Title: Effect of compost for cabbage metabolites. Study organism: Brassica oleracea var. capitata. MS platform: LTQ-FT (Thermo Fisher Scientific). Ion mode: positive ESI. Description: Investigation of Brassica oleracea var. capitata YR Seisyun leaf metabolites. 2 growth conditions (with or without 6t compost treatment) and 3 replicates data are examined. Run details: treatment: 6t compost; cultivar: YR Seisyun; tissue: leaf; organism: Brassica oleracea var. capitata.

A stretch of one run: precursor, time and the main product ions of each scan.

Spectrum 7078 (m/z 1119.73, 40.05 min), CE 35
[397.22:483]
[759.51:496]
[783.43:461]
[820.04:558]
[837.57:530]
[990.96:446]
[1008.49:670]
[1091.99:1000]
[1101.10:447]
[1101.83:599]

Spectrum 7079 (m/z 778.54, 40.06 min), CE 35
[406.59:235]
[500.41:1000]
[518.52:428]
[522.44:135]
[595.46:133]
[666.55:524]
[680.53:130]
[699.50:194]
[760.21:253]
[760.84:190]

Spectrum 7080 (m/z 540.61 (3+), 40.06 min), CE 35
[288.95:431]
[312.64:490]
[313.49:303]
[350.28:390]
[444.53:430]
[493.34:497]
[514.03:844]
[522.78:1000]
[523.72:304]
[736.63:960]

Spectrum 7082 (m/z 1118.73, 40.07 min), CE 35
[681.71:473]
[736.37:210]
[763.44:321]
[809.02:262]
[858.58:293]
[918.45:523]
[962.71:438]
[1042.45:249]
[1087.01:314]
[1101.16:1000]

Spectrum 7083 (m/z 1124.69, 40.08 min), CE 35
[994.55:69]
[995.71:58]
[1037.70:36]
[1038.73:35]
[1065.67:1000]
[1066.61:828]
[1095.66:26]
[1096.70:30]
[1105.62:208]
[1106.66:238]

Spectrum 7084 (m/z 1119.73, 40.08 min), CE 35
[584.00:313]
[589.64:1000]
[602.45:179]
[830.01:644]
[860.09:403]
[877.48:346]
[916.62:422]
[1000.57:457]
[1062.84:454]
[1080.98:280]

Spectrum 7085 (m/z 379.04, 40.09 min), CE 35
[309.98:316]
[310.96:1000]

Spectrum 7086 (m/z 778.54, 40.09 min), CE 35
[500.18:992]
[518.09:1000]
[536.54:592]
[582.13:346]
[616.53:372]
[666.09:429]
[682.26:375]
[700.62:846]
[742.28:974]
[758.90:387]

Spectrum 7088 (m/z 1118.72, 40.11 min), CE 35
[337.39:401]
[339.26:133]
[512.33:420]
[822.55:386]
[872.56:758]
[894.60:147]
[1032.64:783]
[1089.74:829]
[1091.92:334]
[1100.65:1000]

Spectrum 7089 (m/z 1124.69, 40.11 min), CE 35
[994.61:75]
[995.61:63]
[1037.63:37]
[1038.63:30]
[1065.68:1000]
[1066.64:809]
[1095.61:41]
[1096.72:32]
[1105.69:234]
[1106.65:192]

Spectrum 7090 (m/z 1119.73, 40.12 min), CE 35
[358.24:532]
[523.43:281]
[602.42:324]
[715.11:432]
[893.40:232]
[985.45:228]
[1000.54:500]
[1021.79:297]
[1061.27:115]
[1091.60:1000]

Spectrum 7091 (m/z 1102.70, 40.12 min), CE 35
[485.35:298]
[486.30:334]
[647.31:340]
[648.34:248]
[665.27:1000]
[666.28:763]
[892.39:171]
[1044.39:264]
[1083.68:267]
[1084.64:579]

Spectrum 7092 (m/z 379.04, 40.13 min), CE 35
[309.98:331]
[311.03:1000]

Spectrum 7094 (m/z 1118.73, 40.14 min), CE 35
[485.33:296]
[504.32:484]
[647.59:628]
[826.24:149]
[962.61:577]
[1091.92:1000]

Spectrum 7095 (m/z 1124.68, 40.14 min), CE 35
[863.55:32]
[994.58:77]
[995.73:73]
[1038.62:36]
[1065.70:944]
[1066.66:1000]
[1095.68:32]
[1096.67:32]
[1105.65:222]
[1106.67:268]

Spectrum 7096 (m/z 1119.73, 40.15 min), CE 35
[502.98:1000]
[566.48:541]
[598.58:497]
[624.59:987]
[669.55:446]
[811.14:964]
[826.38:502]
[1013.56:484]
[1047.18:548]
[1057.98:454]

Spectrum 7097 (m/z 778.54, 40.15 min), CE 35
[371.05:301]
[500.24:609]
[518.47:598]
[527.53:198]
[553.56:230]
[595.46:229]
[647.49:312]
[666.49:331]
[680.43:261]
[760.42:1000]

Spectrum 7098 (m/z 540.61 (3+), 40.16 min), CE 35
[255.46:164]
[322.07:214]
[357.35:246]
[475.36:363]
[486.56:166]
[503.30:364]
[523.30:404]
[626.42:174]
[699.20:167]
[736.47:1000]

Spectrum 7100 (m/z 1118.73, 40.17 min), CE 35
[337.48:181]
[545.25:871]
[577.57:1000]
[612.33:676]
[649.28:350]
[737.96:312]
[795.54:595]
[851.95:246]
[956.43:220]
[1008.59:638]

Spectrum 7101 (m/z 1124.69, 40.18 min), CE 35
[994.58:70]
[995.63:74]
[1037.68:29]
[1038.75:39]
[1065.67:857]
[1066.65:1000]
[1095.71:25]
[1096.75:33]
[1105.69:213]
[1106.68:246]

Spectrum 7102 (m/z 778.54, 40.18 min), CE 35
[347.46:139]
[450.96:152]
[500.41:1000]
[518.27:748]
[556.24:178]
[559.26:115]
[615.45:125]
[666.59:296]
[742.12:194]
[758.63:132]

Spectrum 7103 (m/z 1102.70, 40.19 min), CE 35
[485.24:174]
[486.37:149]
[647.23:321]
[648.36:133]
[665.25:1000]
[666.35:473]
[1043.44:120]
[1044.38:122]
[1083.58:182]
[1084.60:247]

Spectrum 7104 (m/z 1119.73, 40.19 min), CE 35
[513.43:475]
[525.45:1000]
[669.33:289]
[681.63:501]
[787.12:536]
[855.31:512]
[913.71:259]
[957.26:836]
[984.56:248]
[1014.07:236]

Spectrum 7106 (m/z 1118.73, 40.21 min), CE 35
[324.82:203]
[667.35:123]
[722.69:321]
[763.47:162]
[894.13:460]
[956.13:1000]
[1082.66:174]

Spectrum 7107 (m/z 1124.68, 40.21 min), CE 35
[994.58:57]
[995.68:64]
[1037.73:30]
[1038.69:33]
[1065.66:882]
[1066.63:1000]
[1095.64:34]
[1096.75:29]
[1105.71:194]
[1106.69:235]

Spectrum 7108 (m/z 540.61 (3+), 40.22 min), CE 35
[281.39:658]
[324.17:962]
[370.09:837]
[378.39:569]
[427.43:485]
[468.32:1000]
[471.81:720]
[509.21:485]
[511.66:503]
[523.06:596]

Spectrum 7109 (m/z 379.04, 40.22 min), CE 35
[309.96:317]
[310.96:1000]

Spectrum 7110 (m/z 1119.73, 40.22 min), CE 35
[655.39:486]
[810.35:982]
[893.46:164]
[962.65:412]
[1075.29:213]
[1076.07:214]
[1082.06:1000]
[1091.76:655]
[1092.59:449]
[1101.23:316]

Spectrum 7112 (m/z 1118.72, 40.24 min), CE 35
[615.51:290]
[666.21:452]
[863.29:377]
[931.18:1000]
[1013.35:375]
[1074.18:511]

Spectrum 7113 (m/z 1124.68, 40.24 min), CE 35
[994.58:56]
[995.54:72]
[1037.63:30]
[1038.64:44]
[1065.64:731]
[1066.62:1000]
[1095.65:27]
[1096.69:39]
[1105.66:191]
[1106.66:246]

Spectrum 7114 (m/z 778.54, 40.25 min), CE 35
[500.39:1000]
[507.83:152]
[518.52:486]
[637.36:144]
[647.48:199]
[666.40:197]
[703.11:189]
[748.33:214]
[760.26:227]
[762.30:171]

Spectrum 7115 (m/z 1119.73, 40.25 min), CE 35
[735.22:92]
[759.28:204]
[810.59:691]
[828.48:163]
[833.59:335]
[877.96:86]
[944.27:492]
[962.53:1000]
[963.86:155]
[1101.65:116]

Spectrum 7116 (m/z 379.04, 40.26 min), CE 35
[309.94:307]
[310.95:1000]

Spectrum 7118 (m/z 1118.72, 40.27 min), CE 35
[613.46:1000]
[775.62:425]
[790.93:266]
[795.82:378]
[851.46:351]
[898.73:761]
[903.70:288]
[959.45:450]
[962.60:303]
[1021.58:332]

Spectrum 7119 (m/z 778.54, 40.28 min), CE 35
[500.41:1000]
[518.25:347]
[565.50:173]
[593.37:138]
[595.77:151]
[598.45:220]
[646.64:538]
[666.34:280]
[759.56:220]
[760.39:485]

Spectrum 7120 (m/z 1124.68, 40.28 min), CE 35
[863.41:31]
[994.58:59]
[995.69:65]
[1038.67:45]
[1065.64:789]
[1066.62:1000]
[1095.63:30]
[1096.59:34]
[1105.72:167]
[1106.68:241]

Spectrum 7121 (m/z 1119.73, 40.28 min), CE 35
[571.28:594]
[742.94:1000]
[786.07:577]
[796.43:940]
[909.54:620]
[957.24:841]
[964.48:532]
[980.34:541]
[1102.08:812]
[1102.73:756]

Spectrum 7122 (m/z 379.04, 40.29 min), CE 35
[310.00:327]
[311.00:1000]

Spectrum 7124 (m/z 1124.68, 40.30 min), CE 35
[994.58:75]
[995.61:74]
[1037.68:34]
[1038.66:38]
[1065.69:1000]
[1066.65:972]
[1095.65:34]
[1096.70:33]
[1105.70:227]
[1106.67:249]

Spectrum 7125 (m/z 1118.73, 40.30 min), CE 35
[540.62:257]
[680.58:1000]
[722.74:275]
[838.89:405]
[840.59:375]
[876.81:372]
[881.76:488]
[963.04:868]
[1082.37:604]
[1100.80:425]

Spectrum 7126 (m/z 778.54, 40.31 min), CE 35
[500.42:1000]
[518.48:767]
[553.35:501]
[616.78:235]
[664.96:270]
[665.65:402]
[666.48:771]
[715.77:277]
[742.65:236]
[760.32:263]

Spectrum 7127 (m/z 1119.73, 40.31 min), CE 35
[602.39:956]
[655.56:438]
[665.97:452]
[722.68:734]
[946.81:448]
[957.14:597]
[989.45:521]
[1077.10:569]
[1092.76:506]
[1101.75:1000]

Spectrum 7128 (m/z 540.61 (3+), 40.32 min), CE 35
[189.10:152]
[253.20:200]
[265.14:207]
[327.12:193]
[378.39:290]
[457.81:347]
[482.23:277]
[519.86:846]
[522.50:566]
[784.30:1000]

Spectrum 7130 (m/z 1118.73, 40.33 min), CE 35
[446.21:309]
[584.47:202]
[665.20:695]
[803.70:616]
[827.27:526]
[881.68:416]
[908.81:298]
[948.96:203]
[1044.67:1000]
[1118.90:365]

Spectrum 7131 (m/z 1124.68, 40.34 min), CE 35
[863.49:30]
[994.59:74]
[995.65:60]
[1037.68:33]
[1038.75:39]
[1065.71:1000]
[1066.65:860]
[1095.60:34]
[1105.69:226]
[1106.65:234]

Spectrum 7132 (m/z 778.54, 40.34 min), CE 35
[424.40:123]
[430.03:179]
[448.49:155]
[500.48:1000]
[518.38:603]
[521.92:107]
[647.46:135]
[665.92:184]
[700.38:179]
[742.21:128]

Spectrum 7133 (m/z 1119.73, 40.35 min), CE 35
[467.27:514]
[736.22:402]
[781.34:655]
[820.39:1000]
[902.71:856]
[948.99:386]
[962.63:400]
[984.37:994]
[1075.45:401]
[1092.00:958]

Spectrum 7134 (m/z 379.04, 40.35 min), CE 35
[309.94:283]
[310.96:1000]

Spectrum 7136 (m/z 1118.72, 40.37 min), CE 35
[348.01:185]
[746.79:188]
[781.64:440]
[807.91:84]
[829.75:1000]
[879.38:87]
[915.62:213]
[956.22:317]

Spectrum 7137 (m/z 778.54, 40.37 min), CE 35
[315.52:241]
[500.41:940]
[518.64:1000]
[523.11:216]
[591.44:300]
[616.59:330]
[666.03:301]
[666.70:299]
[699.08:621]
[760.51:280]

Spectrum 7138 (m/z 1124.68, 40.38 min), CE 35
[994.61:72]
[995.63:55]
[1037.83:43]
[1038.84:38]
[1065.68:1000]
[1066.67:937]
[1095.65:40]
[1096.70:31]
[1105.69:254]
[1106.64:220]

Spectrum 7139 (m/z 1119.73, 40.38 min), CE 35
[621.51:516]
[768.58:537]
[833.60:514]
[877.73:571]
[908.31:1000]
[963.83:549]
[1008.83:612]
[1034.69:907]
[1074.61:634]
[1076.00:763]

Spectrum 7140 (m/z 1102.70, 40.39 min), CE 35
[485.32:278]
[486.28:189]
[647.30:342]
[648.38:214]
[665.28:1000]
[666.29:542]
[892.48:113]
[1043.48:111]
[1083.63:169]
[1084.53:325]

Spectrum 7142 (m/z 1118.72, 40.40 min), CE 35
[550.49:553]
[681.71:723]
[826.97:279]
[827.65:1000]
[864.43:270]
[938.40:358]
[953.36:324]
[989.44:543]
[1100.72:738]

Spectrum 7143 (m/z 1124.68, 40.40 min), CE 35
[994.54:70]
[995.57:70]
[1037.71:26]
[1038.71:39]
[1065.60:713]
[1066.63:1000]
[1095.54:24]
[1096.69:34]
[1105.65:151]
[1106.65:296]

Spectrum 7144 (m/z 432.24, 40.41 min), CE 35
[413.91:31]
[415.03:1000]

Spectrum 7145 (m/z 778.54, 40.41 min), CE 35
[440.98:167]
[497.30:200]
[500.27:1000]
[518.25:801]
[533.47:118]
[548.25:180]
[665.85:340]
[679.97:412]
[702.96:183]
[760.57:211]

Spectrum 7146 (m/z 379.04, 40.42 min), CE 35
[310.00:329]
[311.01:1000]

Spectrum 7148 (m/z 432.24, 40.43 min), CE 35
[397.13:22]
[414.43:85]
[415.06:1000]

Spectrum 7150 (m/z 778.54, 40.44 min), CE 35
[347.32:154]
[395.39:183]
[500.46:1000]
[518.21:918]
[624.70:278]
[665.39:164]
[666.06:175]
[706.66:148]
[741.70:133]
[760.25:259]

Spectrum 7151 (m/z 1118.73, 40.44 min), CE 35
[485.11:488]
[611.42:263]
[723.46:164]
[760.42:324]
[893.88:665]
[956.36:1000]
[994.68:137]
[1062.69:374]
[1101.05:690]
[1101.76:166]

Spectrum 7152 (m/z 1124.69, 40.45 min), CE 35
[994.65:72]
[995.65:73]
[1037.69:30]
[1038.70:36]
[1065.68:876]
[1066.65:1000]
[1095.66:28]
[1096.65:42]
[1105.69:190]
[1106.69:258]

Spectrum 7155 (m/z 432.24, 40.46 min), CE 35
[415.02:1000]

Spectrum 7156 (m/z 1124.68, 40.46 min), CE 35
[994.55:75]
[995.74:77]
[1037.64:30]
[1038.65:43]
[1065.68:931]
[1066.65:1000]
[1095.66:33]
[1096.78:40]
[1105.71:220]
[1106.68:258]

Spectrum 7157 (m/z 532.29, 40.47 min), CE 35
[183.69:364]
[243.16:370]
[308.36:1000]
[382.76:366]
[397.76:460]
[411.48:709]
[469.13:768]
[513.97:633]
[514.77:398]
[532.50:541]

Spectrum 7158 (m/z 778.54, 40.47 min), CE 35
[335.19:118]
[434.98:115]
[500.30:1000]
[504.12:132]
[518.26:483]
[553.92:398]
[636.37:126]
[680.20:135]
[691.06:148]
[700.59:121]

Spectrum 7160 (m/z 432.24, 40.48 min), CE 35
[397.19:23]
[415.00:1000]

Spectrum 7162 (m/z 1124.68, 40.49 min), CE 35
[994.63:69]
[995.72:76]
[1037.72:30]
[1038.61:40]
[1065.71:1000]
[1066.65:957]
[1095.67:31]
[1096.65:40]
[1105.73:217]
[1106.69:246]

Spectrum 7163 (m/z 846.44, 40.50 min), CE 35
[585.47:578]
[590.27:268]
[683.70:314]
[715.44:700]
[717.22:220]
[752.68:251]
[772.65:448]
[813.19:1000]
[814.27:421]
[827.64:753]

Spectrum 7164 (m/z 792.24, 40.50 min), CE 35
[308.08:464]
[309.16:201]
[309.98:412]
[375.90:871]
[376.94:643]
[378.00:1000]
[559.04:86]
[679.14:92]
[680.66:120]
[773.31:132]

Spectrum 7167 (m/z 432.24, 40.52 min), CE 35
[415.02:1000]

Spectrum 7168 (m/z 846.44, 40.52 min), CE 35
[639.11:256]
[683.38:739]
[698.47:255]
[708.06:369]
[734.50:513]
[758.49:321]
[772.30:664]
[813.40:1000]
[814.30:752]
[828.40:410]

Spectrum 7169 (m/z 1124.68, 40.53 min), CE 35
[994.60:66]
[995.63:51]
[1037.65:37]
[1038.64:36]
[1065.65:758]
[1066.62:1000]
[1095.73:31]
[1096.64:39]
[1105.67:182]
[1106.68:239]

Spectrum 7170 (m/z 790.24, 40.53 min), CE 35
[307.95:246]
[375.97:1000]
[529.39:21]
[548.07:23]
[554.16:26]
[604.43:26]
[660.48:25]
[677.80:20]
[771.45:50]

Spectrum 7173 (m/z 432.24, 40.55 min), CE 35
[414.55:163]
[415.21:1000]

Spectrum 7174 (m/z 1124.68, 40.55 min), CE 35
[898.54:29]
[994.58:69]
[995.68:62]
[1037.72:46]
[1065.66:1000]
[1066.67:949]
[1095.66:38]
[1096.67:30]
[1105.67:237]
[1106.64:244]

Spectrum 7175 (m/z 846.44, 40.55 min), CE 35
[585.08:619]
[715.72:906]
[747.82:400]
[771.72:753]
[772.50:373]
[813.34:517]
[814.37:1000]
[823.50:388]
[827.56:528]
[828.56:550]

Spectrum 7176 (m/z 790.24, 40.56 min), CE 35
[266.01:23]
[308.01:381]
[375.97:1000]
[448.59:34]
[559.11:79]
[572.19:21]
[677.56:27]
[692.00:26]
[771.29:27]
[772.42:23]

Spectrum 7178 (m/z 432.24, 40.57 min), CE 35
[414.41:99]
[415.07:1000]

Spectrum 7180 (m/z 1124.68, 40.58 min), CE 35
[863.48:31]
[994.67:52]
[995.56:85]
[1037.73:25]
[1038.68:29]
[1065.79:954]
[1066.68:1000]
[1096.67:35]
[1105.79:212]
[1106.77:257]

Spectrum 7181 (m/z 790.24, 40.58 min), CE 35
[266.10:57]
[281.27:22]
[308.03:313]
[375.86:1000]
[547.97:25]
[559.62:26]
[604.64:25]
[677.46:38]
[678.51:40]
[771.49:94]

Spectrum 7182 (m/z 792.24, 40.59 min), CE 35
[307.99:349]
[309.08:63]
[310.05:341]
[375.86:644]
[376.96:327]
[377.96:1000]
[679.54:95]
[718.14:45]
[773.33:130]
[774.21:138]

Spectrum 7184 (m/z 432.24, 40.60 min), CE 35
[415.07:1000]

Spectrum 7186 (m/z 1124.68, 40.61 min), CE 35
[994.60:73]
[995.59:73]
[1037.63:37]
[1038.67:40]
[1065.63:921]
[1066.65:1000]
[1095.63:35]
[1096.75:38]
[1105.64:214]
[1106.62:273]

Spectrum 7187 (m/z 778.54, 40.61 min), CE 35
[267.34:199]
[379.59:128]
[500.37:1000]
[518.15:644]
[666.51:222]
[680.19:373]
[680.80:146]
[716.37:168]
[742.78:181]
[760.64:310]

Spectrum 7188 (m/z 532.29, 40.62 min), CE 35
[244.22:383]
[254.30:331]
[264.83:521]
[398.30:652]
[428.38:539]
[468.69:813]
[482.96:661]
[496.04:1000]
[514.87:349]
[532.24:522]

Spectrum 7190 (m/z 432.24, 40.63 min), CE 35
[414.51:117]
[415.17:1000]

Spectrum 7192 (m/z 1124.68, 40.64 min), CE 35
[994.62:68]
[995.58:52]
[1037.73:28]
[1038.73:40]
[1065.67:1000]
[1066.65:926]
[1095.66:33]
[1096.72:30]
[1105.67:226]
[1106.67:227]

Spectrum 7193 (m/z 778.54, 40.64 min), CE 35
[447.07:198]
[451.31:183]
[455.29:154]
[500.32:1000]
[502.26:152]
[518.18:323]
[535.43:183]
[666.24:126]
[741.93:285]
[760.52:222]

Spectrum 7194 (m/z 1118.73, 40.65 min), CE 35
[666.38:162]
[910.74:742]
[948.97:429]
[962.83:234]
[1008.81:702]
[1074.42:1000]
[1092.04:447]

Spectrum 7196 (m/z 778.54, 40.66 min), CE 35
[368.38:213]
[430.29:191]
[500.43:593]
[518.29:1000]
[618.30:208]
[666.52:179]
[734.53:177]
[755.03:674]
[759.57:367]
[760.49:267]

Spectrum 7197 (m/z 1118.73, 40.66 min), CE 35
[427.53:111]
[459.22:151]
[740.48:343]
[790.98:242]
[867.39:219]
[934.06:1000]
[1028.72:244]

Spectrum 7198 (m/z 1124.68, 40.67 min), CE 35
[994.56:57]
[995.69:77]
[1037.64:30]
[1038.68:33]
[1065.63:691]
[1066.64:1000]
[1095.61:32]
[1096.69:40]
[1105.64:136]
[1106.64:261]

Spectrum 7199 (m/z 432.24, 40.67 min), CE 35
[220.16:154]
[264.22:421]
[356.02:514]
[372.58:234]
[382.99:172]
[387.99:212]
[414.33:864]
[415.13:1000]
[415.94:163]
[417.99:267]

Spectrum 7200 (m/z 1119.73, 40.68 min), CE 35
[437.08:260]
[485.30:317]
[552.43:395]
[729.42:853]
[810.40:1000]
[891.52:209]
[962.86:447]
[1008.58:291]
[1014.80:172]
[1073.77:292]

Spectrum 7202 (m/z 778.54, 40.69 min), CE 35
[269.97:100]
[496.16:87]
[500.37:1000]
[518.07:290]
[518.93:132]
[587.63:165]
[588.76:128]
[665.93:158]
[700.59:221]
[760.33:133]

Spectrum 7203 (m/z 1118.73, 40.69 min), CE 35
[592.52:255]
[809.42:639]
[918.70:392]
[988.42:365]
[1076.03:815]
[1100.67:1000]

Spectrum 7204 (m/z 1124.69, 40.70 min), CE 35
[994.55:60]
[995.63:78]
[1037.74:30]
[1038.60:30]
[1065.70:1000]
[1066.64:979]
[1095.70:37]
[1096.69:29]
[1105.66:222]
[1106.67:251]

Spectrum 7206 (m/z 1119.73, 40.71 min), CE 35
[359.08:158]
[465.06:227]
[467.58:138]
[636.08:162]
[722.11:57]
[880.82:72]
[963.49:114]
[1076.70:60]
[1083.15:118]
[1091.61:1000]

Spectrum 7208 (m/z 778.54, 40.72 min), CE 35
[311.50:192]
[500.45:1000]
[518.18:900]
[553.65:406]
[594.99:247]
[648.10:143]
[687.70:615]
[737.90:316]
[755.59:177]
[760.42:221]

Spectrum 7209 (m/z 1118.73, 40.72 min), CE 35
[402.38:355]
[654.19:187]
[848.09:287]
[858.44:1000]
[877.28:411]
[923.53:539]
[956.45:179]
[1100.28:441]

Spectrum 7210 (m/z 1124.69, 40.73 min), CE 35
[994.50:83]
[995.59:60]
[1037.74:31]
[1038.65:48]
[1065.67:1000]
[1066.64:873]
[1095.62:34]
[1096.69:31]
[1105.65:208]
[1106.66:223]

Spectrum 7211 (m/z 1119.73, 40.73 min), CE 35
[525.30:224]
[599.08:130]
[722.41:211]
[865.41:1000]
[877.37:234]
[962.98:286]
[990.58:200]
[1009.56:168]
[1039.55:243]
[1091.62:399]

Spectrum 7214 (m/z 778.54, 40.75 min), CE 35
[423.94:171]
[500.44:1000]
[518.46:217]
[521.88:163]
[595.45:250]
[615.35:390]
[649.91:119]
[661.33:115]
[680.81:200]
[760.35:389]

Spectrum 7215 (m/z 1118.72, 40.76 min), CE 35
[502.32:232]
[642.41:178]
[666.17:173]
[829.49:153]
[974.65:231]
[987.63:369]
[1023.42:235]
[1037.92:1000]
[1071.54:164]
[1098.40:441]

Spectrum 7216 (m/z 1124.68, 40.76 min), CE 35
[864.50:23]
[994.65:69]
[995.59:66]
[1038.68:43]
[1065.62:767]
[1066.64:1000]
[1095.62:28]
[1096.72:39]
[1105.69:154]
[1106.65:267]

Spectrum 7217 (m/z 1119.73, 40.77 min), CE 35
[486.64:583]
[563.45:475]
[669.29:235]
[722.66:535]
[893.39:798]
[897.42:768]
[944.78:582]
[988.69:552]
[1009.16:570]
[1091.57:1000]

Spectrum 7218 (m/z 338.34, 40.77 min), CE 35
[135.27:69]
[149.15:60]
[163.13:57]
[212.25:57]
[240.25:59]
[254.29:68]
[268.35:62]
[282.30:54]
[303.34:721]
[321.22:1000]

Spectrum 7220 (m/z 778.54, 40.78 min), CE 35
[500.40:1000]
[518.44:660]
[615.69:243]
[666.53:232]
[694.27:134]
[699.76:116]
[715.76:107]
[742.57:144]
[760.31:452]
[761.39:117]

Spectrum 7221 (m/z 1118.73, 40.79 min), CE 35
[485.65:149]
[530.45:348]
[670.03:159]
[788.20:416]
[899.93:237]
[956.45:1000]
[1061.55:449]
[1091.93:282]
[1100.51:566]
[1101.19:177]

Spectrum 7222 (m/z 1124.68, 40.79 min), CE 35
[994.60:66]
[995.69:72]
[1037.65:31]
[1038.74:50]
[1065.68:905]
[1066.64:1000]
[1095.62:35]
[1096.68:43]
[1105.66:200]
[1106.66:243]

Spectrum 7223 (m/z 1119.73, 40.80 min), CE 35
[649.28:394]
[830.09:837]
[895.37:1000]
[910.88:337]
[935.17:666]
[964.80:587]
[994.73:422]
[1089.50:527]
[1091.14:530]
[1092.28:843]

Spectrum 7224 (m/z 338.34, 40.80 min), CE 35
[135.22:48]
[149.24:71]
[163.23:49]
[198.18:57]
[212.21:48]
[226.21:51]
[254.33:66]
[268.33:64]
[303.30:668]
[321.26:1000]

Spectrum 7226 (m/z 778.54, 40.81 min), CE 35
[308.14:78]
[349.12:113]
[414.49:96]
[500.29:1000]
[518.34:957]
[595.60:167]
[648.12:68]
[665.55:92]
[699.16:84]
[768.93:153]

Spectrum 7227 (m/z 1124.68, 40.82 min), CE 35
[994.59:69]
[995.71:75]
[1037.53:29]
[1038.66:46]
[1065.71:956]
[1066.64:1000]
[1095.68:42]
[1096.71:45]
[1105.71:204]
[1106.69:252]

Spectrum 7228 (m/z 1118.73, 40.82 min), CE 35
[486.46:380]
[524.50:241]
[538.65:136]
[649.59:227]
[654.29:717]
[745.73:190]
[797.78:1000]
[874.59:383]
[962.76:408]
[1100.61:627]

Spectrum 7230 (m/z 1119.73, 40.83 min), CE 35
[567.12:415]
[669.55:410]
[863.44:1000]
[980.96:527]
[985.93:310]
[999.60:506]
[1005.67:469]
[1007.65:404]
[1008.56:603]
[1091.89:381]

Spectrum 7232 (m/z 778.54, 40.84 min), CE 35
[325.11:72]
[497.17:75]
[500.31:1000]
[518.31:318]
[541.52:76]
[621.39:90]
[666.34:144]
[679.69:63]
[708.66:131]
[759.95:104]
